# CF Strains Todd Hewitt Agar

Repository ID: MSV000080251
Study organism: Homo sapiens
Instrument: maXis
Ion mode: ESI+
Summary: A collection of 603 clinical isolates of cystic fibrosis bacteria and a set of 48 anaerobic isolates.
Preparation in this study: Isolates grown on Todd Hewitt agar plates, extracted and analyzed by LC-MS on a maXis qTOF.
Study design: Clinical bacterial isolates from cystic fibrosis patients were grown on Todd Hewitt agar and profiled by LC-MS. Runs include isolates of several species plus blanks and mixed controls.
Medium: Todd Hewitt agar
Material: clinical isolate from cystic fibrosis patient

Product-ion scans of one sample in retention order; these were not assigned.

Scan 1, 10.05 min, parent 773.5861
m/e | 773.5861 | 219.1701 | 220.1761 | 117.0888 | 92.9803 | 141.1029 | 137.1077 | 157.0987 | 186.1228 | 343.7682 | 90.9822 | 185.1261 | 284.0008 | 218.0809
RA | 100 | 27 | 18 | 17 | 12 | 12 | 12 | 12 | 12 | 12 | 12 | 11 | 11 | 11

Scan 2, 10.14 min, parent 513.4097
m/e | 513.4110 | 511.3595 | 511.3914 | 184.8880 | 118.0853 | 416.7974 | 133.0873 | 451.4171 | 256.0982 | 175.9541 | 344.1330 | 162.0481 | 508.7704 | 244.8357
RA | 100 | 18 | 17 | 14 | 10 | 10 | 10 | 9 | 9 | 9 | 8 | 8 | 8 | 8

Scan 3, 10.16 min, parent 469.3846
m/e | 469.3842 | 175.0459 | 285.8065 | 354.2899 | 254.2473 | 312.0912 | 467.3350 | 184.8929 | 198.9619 | 154.0861 | 205.0620 | 466.5280 | 268.2588 | 276.9565
RA | 100 | 12 | 12 | 10 | 9 | 9 | 9 | 9 | 9 | 9 | 8 | 8 | 8 | 8

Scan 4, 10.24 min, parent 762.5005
m/e | 762.4990 | 260.1634 | 261.1646 | 303.8026 | 265.2457 | 429.9937 | 581.4521 | 591.4946 | 200.9521 | 416.2382 | 506.2633 | 164.0104 | 500.1495 | 758.5144
RA | 100 | 13 | 12 | 11 | 11 | 11 | 11 | 11 | 11 | 10 | 10 | 10 | 10 | 10

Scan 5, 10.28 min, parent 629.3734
m/e | 629.3748 | 282.1854 | 432.0249 | 583.3865 | 175.0382 | 226.9566 | 371.0952 | 117.0919 | 464.8899 | 236.9963 | 175.7939 | 373.1238 | 260.2451 | 363.1914
RA | 100 | 14 | 12 | 11 | 11 | 11 | 11 | 11 | 11 | 10 | 10 | 10 | 10 | 9

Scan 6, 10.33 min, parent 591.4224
m/e | 591.4219 | 588.5478 | 421.2927 | 310.3131 | 422.2929 | 404.2914 | 284.8228 | 226.9415 | 589.3710 | 589.5417 | 216.9292 | 323.1270 | 504.2887 | 403.2852
RA | 100 | 42 | 31 | 26 | 26 | 25 | 24 | 21 | 21 | 20 | 20 | 19 | 19 | 18

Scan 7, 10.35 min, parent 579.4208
m/e | 579.4227 | 381.2570 | 409.2935 | 577.3930 | 363.2525 | 410.2963 | 392.2871 | 539.4193 | 275.7932 | 226.9593 | 282.2818 | 229.1388 | 238.1756 | 443.3071
RA | 100 | 51 | 48 | 41 | 27 | 25 | 16 | 14 | 14 | 14 | 14 | 13 | 13 | 13

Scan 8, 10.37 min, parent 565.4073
m/e | 565.4064 | 377.2630 | 381.2615 | 378.2655 | 310.3104 | 211.1275 | 349.2353 | 158.9632 | 353.2272 | 382.2665 | 299.3069 | 171.1384 | 281.2919 | 282.2773
RA | 100 | 46 | 37 | 23 | 21 | 13 | 11 | 10 | 10 | 9 | 8 | 8 | 8 | 8

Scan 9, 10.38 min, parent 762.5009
m/e | 762.5007 | 86.0949 | 415.2328 | 184.0513 | 524.9596 | 617.5002 | 420.9357 | 492.3023 | 397.0811 | 235.0168 | 291.8810 | 675.4355 | 284.8084 | 339.3011
RA | 100 | 14 | 13 | 12 | 12 | 11 | 11 | 11 | 11 | 11 | 11 | 11 | 10 | 10

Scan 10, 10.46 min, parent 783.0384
m/e | 203.1297 | 87.0438 | 200.1189 | 783.0289 | 175.1302 | 287.1816 | 233.1645 | 106.0766 | 224.1706 | 288.1903 | 229.1389 | 261.1676 | 206.1451 | 319.2054
RA | 100 | 97 | 57 | 50 | 42 | 40 | 29 | 29 | 29 | 28 | 27 | 27 | 26 | 26

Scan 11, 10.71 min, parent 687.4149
m/e | 687.4103 | 685.4312 | 381.3054 | 413.4555 | 436.2812 | 651.0908 | 87.0436 | 157.1259 | 190.0731 | 195.0023 | 161.1130 | 175.0389 | 145.1002 | 286.1889
RA | 100 | 59 | 17 | 16 | 15 | 15 | 15 | 14 | 14 | 14 | 13 | 13 | 13 | 13

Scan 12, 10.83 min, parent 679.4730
m/e | 679.4731 | 677.4084 | 353.2285 | 350.2345 | 354.2311 | 519.3627 | 244.1611 | 551.3406 | 325.1913 | 631.4022 | 229.1053 | 146.1006 | 146.9115 | 197.0565
RA | 100 | 27 | 15 | 13 | 12 | 11 | 10 | 10 | 10 | 9 | 8 | 8 | 8 | 8

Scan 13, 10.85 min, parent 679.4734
m/e | 679.4678 | 677.4062 | 520.3677 | 631.3969 | 288.1901 | 491.3307 | 523.3568 | 321.2031 | 354.2289 | 242.9246 | 606.9965 | 631.4326 | 193.1218 | 236.9920
RA | 100 | 84 | 35 | 29 | 24 | 23 | 22 | 17 | 17 | 16 | 16 | 15 | 15 | 15

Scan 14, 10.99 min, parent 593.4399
m/e | 593.4372 | 409.2949 | 410.2947 | 405.2947 | 591.3926 | 406.3087 | 184.8963 | 591.5698 | 198.9712 | 216.9329 | 377.2648 | 343.8476 | 377.1138 | 176.0638
RA | 100 | 29 | 20 | 18 | 15 | 13 | 12 | 11 | 10 | 10 | 10 | 9 | 9 | 9

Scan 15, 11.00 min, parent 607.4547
m/e | 607.4517 | 310.3088 | 175.0321 | 605.4303 | 282.2749 | 218.9176 | 391.2772 | 176.0686 | 299.3025 | 553.3807 | 567.3617 | 142.1234 | 327.3394 | 565.5690
RA | 100 | 44 | 27 | 24 | 20 | 20 | 19 | 18 | 18 | 17 | 13 | 13 | 12 | 12

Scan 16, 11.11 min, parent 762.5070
m/e | 762.5016 | 200.1248 | 394.2346 | 311.0107 | 233.1709 | 430.9140 | 358.9341 | 354.9080 | 235.1574 | 494.8027 | 557.7599 | 206.1342 | 258.1564 | 288.2080
RA | 100 | 18 | 17 | 16 | 16 | 15 | 15 | 14 | 14 | 14 | 14 | 14 | 14 | 13

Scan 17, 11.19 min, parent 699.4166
m/e | 699.4167 | 226.9520 | 645.3591 | 200.9549 | 261.1702 | 559.5095 | 236.9081 | 295.1997 | 362.9310 | 111.1171 | 338.9805 | 199.1310 | 206.1377 | 589.3016
RA | 100 | 32 | 16 | 11 | 11 | 11 | 10 | 10 | 10 | 10 | 10 | 9 | 9 | 9

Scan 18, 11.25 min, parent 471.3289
m/e | 471.3257 | 469.3933 | 107.9686 | 176.0439 | 200.9419 | 163.0290 | 167.0899 | 186.9183 | 128.9507 | 414.2689 | 171.1876 | 210.0507 | 284.2924 | 230.2502
RA | 100 | 31 | 18 | 16 | 15 | 14 | 13 | 13 | 13 | 13 | 12 | 12 | 12 | 12

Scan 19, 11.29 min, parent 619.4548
m/e | 619.4532 | 616.5844 | 573.3617 | 226.9510 | 405.2952 | 408.2783 | 142.9491 | 363.2942 | 176.0610 | 406.3007 | 188.9767 | 552.2347 | 245.0640 | 617.5085
RA | 100 | 30 | 28 | 24 | 21 | 18 | 18 | 18 | 18 | 17 | 17 | 17 | 16 | 16

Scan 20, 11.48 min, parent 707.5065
m/e | 707.5052 | 260.1647 | 349.2319 | 381.2493 | 519.3621 | 226.9455 | 353.2306 | 704.9806 | 261.1661 | 380.2699 | 663.4575 | 320.8696 | 288.2086 | 483.0061
RA | 100 | 28 | 27 | 23 | 22 | 22 | 21 | 19 | 19 | 16 | 15 | 15 | 15 | 14

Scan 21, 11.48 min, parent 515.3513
m/e | 515.3569 | 176.0651 | 90.9769 | 243.1135 | 318.7933 | 477.3127 | 257.2651 | 473.3859 | 292.0246 | 413.2528 | 162.0514 | 182.8994 | 471.4113 | 169.8929
RA | 100 | 56 | 28 | 21 | 17 | 17 | 16 | 16 | 15 | 15 | 14 | 14 | 14 | 13

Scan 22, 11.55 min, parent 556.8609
m/e | 216.9169 | 226.9508 | 554.3788 | 90.9794 | 285.0103 | 495.2131 | 89.0565 | 554.3368 | 235.2484 | 432.9583 | 118.0573 | 302.8018 | 464.8331 | 408.9825
RA | 100 | 87 | 67 | 54 | 53 | 50 | 47 | 47 | 47 | 47 | 45 | 44 | 44 | 43

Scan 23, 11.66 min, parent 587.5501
m/e | 587.5475 | 216.9206 | 176.0656 | 506.9001 | 585.5038 | 159.1015 | 319.7239 | 583.3536 | 154.9168 | 225.1039 | 132.9916 | 295.2027 | 188.1632 | 246.1544
RA | 100 | 16 | 14 | 10 | 10 | 8 | 8 | 8 | 8 | 7 | 7 | 7 | 7 | 7

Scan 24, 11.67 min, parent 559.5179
m/e | 559.5158 | 226.9544 | 216.9413 | 515.3205 | 557.4766 | 107.9669 | 516.3309 | 337.0977 | 162.0513 | 269.9879 | 379.8164 | 110.0633 | 151.0125 | 530.3314
RA | 100 | 24 | 18 | 15 | 13 | 12 | 12 | 11 | 10 | 10 | 10 | 10 | 10 | 10

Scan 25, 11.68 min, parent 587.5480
m/e | 587.5460 | 216.9240 | 158.9638 | 284.8127 | 245.1132 | 319.1299 | 334.9724 | 314.9143 | 80.9451 | 206.2052 | 254.8945 | 459.3218 | 329.2340 | 230.0366
RA | 100 | 16 | 13 | 12 | 8 | 8 | 8 | 8 | 7 | 7 | 7 | 7 | 7 | 6

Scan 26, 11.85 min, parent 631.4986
m/e | 474.3164 | 586.4401 | 530.3788 | 226.9527 | 531.3806 | 475.3166 | 418.2502 | 587.4462 | 158.9637 | 629.4289 | 587.4952 | 385.1950 | 532.3783 | 533.3751
RA | 100 | 87 | 85 | 34 | 34 | 31 | 29 | 22 | 17 | 16 | 14 | 13 | 12 | 11

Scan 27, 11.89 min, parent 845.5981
m/e | 260.1642 | 261.1638 | 258.1435 | 216.9249 | 298.9695 | 326.9817 | 146.0946 | 90.9753 | 437.9028 | 502.8596 | 569.4529 | 788.4957 | 159.1222 | 404.9341
RA | 100 | 23 | 18 | 17 | 16 | 15 | 15 | 14 | 14 | 14 | 13 | 13 | 13 | 13

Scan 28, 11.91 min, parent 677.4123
m/e | 677.4125 | 337.7003 | 90.9788 | 340.8897 | 531.3759 | 551.3224 | 167.0058 | 608.4048 | 218.9135 | 312.0465 | 201.1050 | 199.1280 | 338.0365 | 471.1697
RA | 100 | 19 | 19 | 18 | 17 | 17 | 17 | 17 | 17 | 17 | 16 | 15 | 15 | 15

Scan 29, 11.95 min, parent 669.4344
m/e | 226.9500 | 669.4358 | 87.0422 | 158.9636 | 272.0233 | 216.9214 | 227.9552 | 185.1186 | 238.1301 | 200.1193 | 132.9869 | 115.0744 | 586.4241 | 98.9230
RA | 100 | 61 | 45 | 36 | 36 | 32 | 26 | 26 | 23 | 23 | 22 | 22 | 21 | 21

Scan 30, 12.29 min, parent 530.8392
m/e | 226.9492 | 158.9648 | 405.8712 | 334.0806 | 200.0172 | 176.0688 | 162.9959 | 485.3613 | 528.5402 | 207.2107 | 216.9314 | 415.1591 | 218.9123 | 209.1842
RA | 100 | 60 | 41 | 40 | 36 | 35 | 34 | 34 | 32 | 31 | 31 | 31 | 30 | 30

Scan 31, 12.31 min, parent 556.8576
m/e | 226.9489 | 216.9244 | 422.8916 | 158.9654 | 396.8949 | 80.9521 | 87.0423 | 253.8986 | 268.9363 | 127.0951 | 383.9915 | 396.8513 | 140.9567 | 386.1253
RA | 100 | 85 | 42 | 37 | 31 | 27 | 27 | 26 | 25 | 24 | 24 | 24 | 23 | 23

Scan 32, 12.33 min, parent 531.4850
m/e | 531.4861 | 226.9513 | 162.0484 | 204.1890 | 427.2692 | 90.9795 | 177.0653 | 254.2949 | 184.8938 | 176.0732 | 95.0816 | 473.3586 | 241.2134 | 208.9375
RA | 100 | 44 | 17 | 15 | 14 | 13 | 13 | 13 | 12 | 12 | 12 | 12 | 11 | 11

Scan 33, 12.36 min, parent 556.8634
m/e | 226.9501 | 216.9242 | 554.3370 | 271.2753 | 218.9185 | 158.9635 | 554.4329 | 541.4454 | 553.8900 | 352.8960 | 437.7968 | 133.0903 | 353.7900 | 175.0237
RA | 100 | 68 | 45 | 40 | 39 | 34 | 34 | 28 | 26 | 25 | 23 | 23 | 23 | 22

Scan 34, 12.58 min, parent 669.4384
m/e | 669.4413 | 226.9494 | 134.9999 | 216.9184 | 476.0064 | 160.0031 | 359.2136 | 398.8671 | 312.3009 | 87.0497 | 89.0606 | 369.0269 | 312.0413 | 162.0448
RA | 100 | 35 | 16 | 16 | 12 | 12 | 11 | 11 | 11 | 11 | 10 | 10 | 10 | 10

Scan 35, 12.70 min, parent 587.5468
m/e | 587.5414 | 216.9178 | 226.9535 | 158.9617 | 162.0466 | 530.3344 | 585.3702 | 90.9736 | 585.5210 | 177.0572 | 200.9513 | 584.0771 | 251.0086 | 460.3253
RA | 100 | 27 | 25 | 20 | 17 | 16 | 16 | 15 | 15 | 12 | 12 | 12 | 11 | 11

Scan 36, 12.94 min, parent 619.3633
m/e | 619.3632 | 616.5710 | 86.9081 | 102.9788 | 278.9836 | 242.9660 | 496.1229 | 216.9162 | 596.0695 | 374.1859 | 226.9620 | 615.5873 | 203.9239 | 305.3141
RA | 100 | 13 | 13 | 13 | 12 | 12 | 11 | 11 | 11 | 10 | 10 | 10 | 10 | 10

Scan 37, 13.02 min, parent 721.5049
m/e | 685.4341 | 216.9206 | 578.5246 | 312.0390 | 719.4210 | 352.8988 | 685.1798 | 159.0186 | 228.8173 | 684.2695 | 215.1441 | 248.1261 | 551.3208 | 604.5826
RA | 100 | 12 | 11 | 11 | 8 | 8 | 8 | 7 | 7 | 7 | 7 | 7 | 6 | 6

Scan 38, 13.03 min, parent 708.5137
m/e | 607.3909 | 551.3302 | 663.4535 | 495.2661 | 664.4579 | 552.3315 | 608.3913 | 496.2690 | 609.3911 | 553.3405 | 497.2761 | 665.4542 | 158.9629 | 200.9530
RA | 100 | 85 | 82 | 56 | 43 | 42 | 34 | 23 | 20 | 19 | 17 | 14 | 13 | 12

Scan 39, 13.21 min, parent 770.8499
m/e | 226.9507 | 362.9263 | 430.9138 | 110.0711 | 111.0869 | 227.9523 | 431.9114 | 90.9776 | 294.9406 | 498.8987 | 566.8181 | 159.9674 | 198.8358 | 109.0912
RA | 100 | 49 | 37 | 22 | 16 | 14 | 14 | 14 | 10 | 9 | 9 | 9 | 9 | 8

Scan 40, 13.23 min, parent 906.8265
m/e | 226.9494 | 242.2839 | 430.9186 | 663.4536 | 362.9233 | 566.8812 | 243.2890 | 247.1657 | 685.4333 | 498.8987 | 158.9599 | 741.5093 | 124.0844 | 736.4861
RA | 100 | 68 | 58 | 34 | 31 | 31 | 29 | 28 | 28 | 24 | 23 | 21 | 21 | 19
